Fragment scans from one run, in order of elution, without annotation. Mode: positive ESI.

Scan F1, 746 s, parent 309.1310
m/z	интенсивность
309.131	100
80.948	19
184.890	10
178.062	10
171.000	9
261.929	8
243.918	8
138.911	7

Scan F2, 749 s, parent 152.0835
m/z	интенсивность
152.083	100
124.083	57
111.021	43
84.056	36
134.072	28
95.050	21

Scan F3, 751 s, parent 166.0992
m/z	интенсивность
166.099	100
124.088	60
125.081	35
84.064	19
133.975	17
84.042	14
148.087	13
135.080	13
151.012	13
136.099	11
122.083	9

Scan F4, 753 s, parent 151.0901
m/z	интенсивность
135.100	100
108.904	92
135.051	92
123.090	85
134.070	85
134.062	65
111.075	62

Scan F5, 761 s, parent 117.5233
m/z	интенсивность
112.956	100
95.945	82
94.946	64
93.947	61

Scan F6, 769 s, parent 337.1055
m/z	интенсивность
337.102	100
256.265	17
180.884	14
255.899	13
190.905	12
128.110	11
128.090	10
203.178	9
296.107	9
225.087	7
296.155	7

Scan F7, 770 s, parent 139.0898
m/z	интенсивность
116.963	100
115.965	81
80.936	68
115.948	61

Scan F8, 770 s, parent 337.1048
m/z	интенсивность
337.106	100
335.216	12
153.123	10
95.090	9
221.189	9
82.943	9
217.089	9
230.921	9
85.101	8
158.960	7
288.858	7
162.912	6

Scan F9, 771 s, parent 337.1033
m/z	интенсивность
337.104	100
98.986	11
308.900	10
279.225	10
311.879	9
82.945	8
147.111	8
270.847	8
326.913	8
261.115	7
304.299	7
238.126	6
321.309	6

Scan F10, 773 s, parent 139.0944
m/z	интенсивность
121.077	100
116.974	85
96.995	55
85.040	51
120.057	49
98.094	47
80.947	40
80.050	36

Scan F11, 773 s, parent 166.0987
m/z	интенсивность
124.086	100
166.102	57
123.096	19
148.086	17
98.060	13
113.062	10
139.124	10
149.078	9
122.078	7
125.085	7
126.078	5

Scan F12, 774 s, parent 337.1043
m/z	интенсивность
337.107	100
313.922	14
330.884	13
254.872	12
270.860	11
331.879	11
294.170	9
334.886	8
169.857	7
221.113	7
206.136	7
303.156	7
319.296	6
312.016	5

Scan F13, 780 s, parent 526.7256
m/z	интенсивность
190.899	100
208.910	29
184.887	18
278.854	9
184.843	9
190.853	9
176.970	8
385.974	8
188.905	8
206.919	8
218.904	7
226.945	7
459.794	7
523.618	7
209.919	7
262.967	7
298.853	7
342.771	7

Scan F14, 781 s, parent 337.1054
m/z	интенсивность
337.109	100
281.853	13
325.015	12
229.008	10
196.004	8
329.891	8
277.097	7
162.902	7
327.913	6
191.106	6
316.910	6
334.916	5
335.222	5
95.078	5
335.280	5
295.111	5
238.082	4

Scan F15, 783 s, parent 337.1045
m/z	интенсивность
337.104	100
117.963	16
184.890	15
125.022	11
115.962	11
335.248	11
122.103	11
172.108	11
200.859	10
82.945	10
107.967	10
275.113	10
246.088	9
275.909	9
143.971	9
142.967	8
80.949	7
331.790	7

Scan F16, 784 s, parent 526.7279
m/z	интенсивность
190.900	100
208.915	22
188.910	18
209.915	14
191.900	12
404.759	12
192.903	11
462.755	11
524.380	9
432.772	9
487.826	9
158.963	8
166.085	8
320.050	8
391.014	8
192.237	8
494.388	8
343.148	8

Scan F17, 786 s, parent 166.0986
m/z	интенсивность
166.095	100
124.089	19
117.965	18
149.088	18
124.071	16
83.058	15
128.072	15
125.070	14
125.084	13
127.116	12
162.824	12
149.041	11
84.044	10
162.105	6
109.077	5

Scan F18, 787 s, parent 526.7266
m/z	интенсивность
190.902	100
208.912	36
191.904	24
217.097	15
218.161	12
138.911	11
364.004	11
398.793	11
353.804	11
478.775	11
524.818	11
439.761	9
460.756	9
107.967	8
337.099	8
164.082	8
350.748	8
512.214	8

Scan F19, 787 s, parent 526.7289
m/z	интенсивность
190.903	100
225.048	17
188.906	14
521.645	14
127.037	13
300.114	12
80.946	12
287.861	12
352.899	11
345.234	11
208.913	11
386.274	11
206.911	10
318.995	10
291.823	9
358.739	9
193.908	9
229.939	9

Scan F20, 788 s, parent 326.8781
m/z	интенсивность
261.896	100
279.902	47
243.880	25
271.095	24
264.891	22
284.910	21
262.896	18
303.922	18
90.977	17
229.058	14
241.049	14
285.943	14
257.117	13
282.823	12
260.206	12
253.904	12
263.815	12
302.914	11

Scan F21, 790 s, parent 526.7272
m/z	интенсивность
190.902	100
208.912	32
188.909	20
523.604	14
192.898	14
271.299	11
344.790	11
360.791	11
291.833	10
135.971	10
187.063	10
245.904	10
115.111	9
162.993	9
191.900	9
334.037	9
235.054	9
276.820	9

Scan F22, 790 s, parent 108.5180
m/z	интенсивность
83.060	100
107.010	91
92.046	84

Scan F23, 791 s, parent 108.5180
m/z	интенсивность
97.007	100
98.015	93

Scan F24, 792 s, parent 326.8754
m/z	интенсивность
261.893	100
279.909	37
280.904	29
284.919	24
229.891	23
228.891	23
281.906	22
251.912	21
243.885	19
90.980	17
158.964	17
245.872	17
181.078	16
215.888	16
119.052	15
325.104	15
239.070	14
239.878	14

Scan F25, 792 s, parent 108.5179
m/z	интенсивность
99.514	100
88.009	87
108.517	66

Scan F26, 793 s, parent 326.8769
m/z	интенсивность
279.908	100
261.898	96
158.962	53
116.969	44
251.912	40
239.075	38
286.905	31
210.885	30
192.873	28
263.902	27
90.976	26
297.108	23
284.298	22
238.876	21
211.080	19
235.912	19
187.046	18
285.837	18

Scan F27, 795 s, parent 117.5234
m/z	интенсивность
85.037	100
94.940	59

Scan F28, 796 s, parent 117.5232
m/z	интенсивность
76.935	100
115.965	73
86.974	62

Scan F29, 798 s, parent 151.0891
m/z	интенсивность
111.065	100
110.071	95
134.068	70
124.096	45
124.076	43

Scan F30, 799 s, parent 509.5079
m/z	интенсивность
509.507	100
282.281	81
254.249	58
226.214	34
253.261	21
271.276	20
299.305	17
255.253	15
281.298	14
283.284	14
310.308	13
80.947	12
243.242	12
487.804	9
290.858	7
148.013	7
507.294	7
268.856	7

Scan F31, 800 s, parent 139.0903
m/z	интенсивность
139.089	100
116.973	33
80.950	30
121.079	14
113.072	14
94.067	11
122.078	10
110.096	8
116.948	8

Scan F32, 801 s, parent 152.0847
m/z	интенсивность
152.086	100
121.059	22
135.092	21
110.060	16
110.071	16
125.110	12
123.091	11
92.902	9
111.092	9

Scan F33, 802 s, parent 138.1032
m/z	интенсивность
138.105	100
122.083	11
98.071	11
115.969	10
97.076	9
116.974	8
119.960	7
80.946	6

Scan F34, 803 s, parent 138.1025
m/z	интенсивность
138.105	100
112.074	10
96.068	10
119.945	10
98.073	8
97.074	5
116.967	5
126.966	4

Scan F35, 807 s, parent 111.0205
m/z	интенсивность
106.015	100
97.009	86
88.004	46
98.009	36
107.014	18
100.015	18
87.001	7
101.012	7
111.017	7
89.002	6
90.106	6
109.004	5
78.997	4
82.936	4

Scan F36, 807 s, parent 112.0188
m/z	интенсивность
97.010	100
106.016	70
98.007	43
88.006	40
109.020	39
107.013	34
89.005	20
110.017	16
93.127	11
101.002	9
87.959	8
108.014	8
95.062	8
99.007	7
112.018	7
100.011	6
109.930	5
100.952	4

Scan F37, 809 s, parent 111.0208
m/z	интенсивность
97.010	100
88.005	47
98.008	37
106.017	31
109.020	20
96.913	10
107.008	8
83.063	7
96.971	7
98.963	7
111.021	6
105.001	6
89.004	5
99.852	3
106.133	3

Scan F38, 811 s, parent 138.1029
m/z	интенсивность
138.104	100
96.081	10
121.074	9
118.027	8
83.062	8
122.096	8
108.070	8
123.090	8
97.071	7
110.072	7
80.949	7
119.061	6

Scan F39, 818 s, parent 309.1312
m/z	интенсивность
309.129	100
241.095	8
254.005	8
307.121	8
266.836	7
138.905	7
166.882	6
268.304	6
172.962	5
191.904	5
174.013	5
228.133	5
167.079	4
262.878	4
90.978	4
158.034	4
238.914	4
256.856	4

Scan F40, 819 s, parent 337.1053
m/z	интенсивность
337.101	100
190.895	17
335.254	14
193.103	12
335.162	10
158.969	9
199.178	9
158.083	8
80.942	8
281.140	8
168.965	7
172.962	6
289.063	5

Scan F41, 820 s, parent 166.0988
m/z	интенсивность
166.101	100
124.088	83
125.082	28
148.091	20
149.087	15
109.082	14
124.066	11
123.097	10
153.980	10
84.058	10

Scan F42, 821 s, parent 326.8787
m/z	интенсивность
158.963	100
279.907	38
90.978	33
261.899	29
228.900	20
263.889	20
285.112	15
168.085	14
193.072	14
280.907	14
233.900	12
271.093	12
284.903	12
251.904	11
243.886	10
325.331	10
84.046	9
140.112	9

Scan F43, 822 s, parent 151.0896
m/z	интенсивность
151.091	100
133.077	32
110.072	31
135.098	18
109.021	17
120.023	17
134.074	15
125.109	14
133.101	12
124.089	11
148.142	10

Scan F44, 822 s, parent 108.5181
m/z	интенсивность
98.014	100

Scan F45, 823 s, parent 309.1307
m/z	интенсивность
309.132	100
111.119	12
80.947	10
140.907	10
90.978	9
221.058	8
261.998	8
269.152	8
138.903	8
307.169	7
183.978	7
291.254	7
124.084	6
225.122	6
240.974	6
240.100	6
251.008	5
275.128	5

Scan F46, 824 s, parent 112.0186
m/z	интенсивность
97.010	100
106.016	55
98.008	29
107.012	13
100.013	12
88.001	11
89.001	9
110.017	8
95.064	5
109.008	5
86.057	5
109.019	4
80.000	4

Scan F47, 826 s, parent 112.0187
m/z	интенсивность
97.010	100
106.015	69
98.008	45
107.014	38
88.005	32
110.017	6
89.003	5
83.999	5
109.004	4
79.992	3
99.006	2

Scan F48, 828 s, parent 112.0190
m/z	интенсивность
97.009	100
88.006	37
98.007	32
106.012	24
109.019	22
107.012	15
100.017	14
89.003	11
99.007	9
110.022	9
112.018	8
98.133	7
98.989	7
79.001	6
94.062	6
86.062	6
101.014	6
108.949	4

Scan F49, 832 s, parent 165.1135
m/z	интенсивность
165.111	100
124.087	27
136.094	14
148.083	9
122.088	7
147.090	6
124.048	5
84.058	5
119.976	5
107.065	4
123.096	4
77.009	4
80.949	4

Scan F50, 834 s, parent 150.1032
m/z	интенсивность
150.106	100
80.951	36
110.073	11
122.893	10
111.024	9
106.068	7
137.183	6
135.070	5
107.964	4
133.074	4

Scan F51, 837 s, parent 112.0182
m/z	интенсивность
97.010	100
88.005	78
106.016	75
109.020	56
98.008	45
89.003	40
107.014	34
112.018	21
110.015	10
108.929	9
96.988	9

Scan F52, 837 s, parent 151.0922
m/z	интенсивность
110.071	100
128.026	71
82.941	49
95.072	47
133.076	33
109.075	24

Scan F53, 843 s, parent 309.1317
m/z	интенсивность
309.134	100
140.901	16
187.132	10
307.150	10
82.945	9
138.830	9
250.972	9
262.908	9
172.982	8
80.947	8
258.978	7
292.299	7
285.032	7
142.901	7
248.095	7
148.179	6
190.908	6
159.092	5

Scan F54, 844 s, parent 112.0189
m/z	интенсивность
97.011	100
106.015	79
109.021	27
98.008	20
107.014	16
112.018	15
88.004	10
100.015	10
101.015	8
110.018	8
86.941	8
78.998	4

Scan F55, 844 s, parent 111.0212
m/z	интенсивность
97.011	100
111.023	47
98.007	39
88.006	32
106.016	32
100.015	24
109.019	23
79.000	21
106.000	18
107.006	18
95.882	15
101.007	15
99.995	12
104.953	12
79.994	11

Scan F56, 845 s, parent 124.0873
m/z	интенсивность
124.087	100
107.058	1

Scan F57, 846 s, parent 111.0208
m/z	интенсивность
88.004	100
106.015	89
97.012	79
109.015	29
107.012	28
98.008	22
100.015	16
78.999	12
94.022	11
82.933	9

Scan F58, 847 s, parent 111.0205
m/z	интенсивность
97.010	100
106.014	89
109.021	20
101.010	20
98.008	19
88.001	12
100.009	12
104.014	11
105.017	10
109.003	9
92.030	9
92.905	5

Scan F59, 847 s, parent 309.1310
m/z	интенсивность
309.131	100
80.949	23
130.828	10
307.168	8
97.100	7
140.975	7
307.294	7
280.780	7
238.859	7
267.098	6
133.077	6
182.138	6
209.079	6
200.054	5
252.867	5
268.305	5
250.904	5
90.973	5

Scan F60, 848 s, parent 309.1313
m/z	интенсивность
309.132	100
80.948	18
158.965	8
107.967	8
240.911	7
262.180	7
107.087	6
197.109	6
165.155	6
184.890	6
90.977	5
249.260	5
281.885	5
82.946	5
175.099	5
258.971	4
142.901	3
262.853	3

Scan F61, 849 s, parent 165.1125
m/z	интенсивность
165.112	100
124.086	19
125.083	14
123.106	11
133.079	11
122.073	10
149.067	9
149.082	9
120.975	8
121.073	7
80.947	6
137.114	6
82.947	6

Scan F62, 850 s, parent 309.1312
m/z	интенсивность
309.131	100
80.950	27
90.978	16
179.107	15
123.121	12
227.093	10
307.182	9
268.317	8
141.068	7
138.908	6
208.986	4

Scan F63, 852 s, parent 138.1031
m/z	интенсивность
138.103	100
83.059	3

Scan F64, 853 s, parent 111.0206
m/z	интенсивность
106.015	100
88.004	83
98.007	76
97.011	75
87.005	50
109.018	39
100.013	36
93.003	29
94.867	29
107.003	28

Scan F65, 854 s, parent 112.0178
m/z	интенсивность
97.010	100
106.016	56
107.012	40
88.003	40
98.007	39
100.012	29
79.002	23
102.958	18
77.917	16
89.001	13
93.954	13
107.043	9
95.061	7
98.092	6
106.889	6
105.909	5

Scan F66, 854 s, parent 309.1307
m/z	интенсивность
309.130	100
80.947	14
90.976	14
101.071	11
89.056	10
82.947	9
107.967	9
182.895	8
263.877	7
269.006	6
174.937	6
193.199	6
184.891	6
249.251	6
269.901	5
307.232	5
135.094	4
176.110	4

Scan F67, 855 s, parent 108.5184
m/z	интенсивность
108.079	100
108.058	36
108.781	16

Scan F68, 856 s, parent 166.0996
m/z	интенсивность
166.101	100
124.087	64
148.086	24
83.063	19
125.082	19
149.091	9
126.088	8
115.965	7
123.093	7

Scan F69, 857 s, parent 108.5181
m/z	интенсивность
98.943	100
95.051	73

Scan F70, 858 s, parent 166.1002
m/z	интенсивность
166.101	100
124.086	27
148.087	21
83.060	18
126.083	16
150.129	14
136.100	10
151.105	10
84.057	8

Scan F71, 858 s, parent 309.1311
m/z	интенсивность
309.130	100
286.868	11
307.190	10
268.162	10
140.071	8
210.106	8
82.945	7
80.949	7
240.892	6
267.101	6
268.294	6
90.975	5
270.980	5
307.136	5
93.045	5
265.014	5
203.910	4
270.265	4

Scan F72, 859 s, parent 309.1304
m/z	интенсивность
309.134	100
90.979	9
175.950	8
140.902	7
80.952	7
158.962	7
269.233	7
98.099	6
140.079	6
143.061	6
194.984	6
268.276	6
82.944	5
134.983	5
162.906	5
223.880	5
141.103	5
240.965	5

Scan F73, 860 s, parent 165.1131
m/z	интенсивность
165.111	100
124.082	17
148.086	17
124.152	12
149.083	10
121.053	9
124.105	9
83.065	8
139.986	8
97.077	6

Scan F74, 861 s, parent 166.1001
m/z	интенсивность
166.098	100
124.081	17
83.063	9
126.079	8
80.946	7
110.077	5
137.963	5
123.091	5
125.082	4
125.058	4
148.094	4
115.966	4
84.065	3
124.036	3

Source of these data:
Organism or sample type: Citrus sinensis
Mass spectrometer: maXis 4G
Preparation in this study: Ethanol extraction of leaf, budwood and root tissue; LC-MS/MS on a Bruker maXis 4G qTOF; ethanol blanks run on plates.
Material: Budwood
Extract: ethanol
Strain: Valencia scion
Genotype: rootstock Swingle
Disease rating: 5
Setting: orchard grove
Study: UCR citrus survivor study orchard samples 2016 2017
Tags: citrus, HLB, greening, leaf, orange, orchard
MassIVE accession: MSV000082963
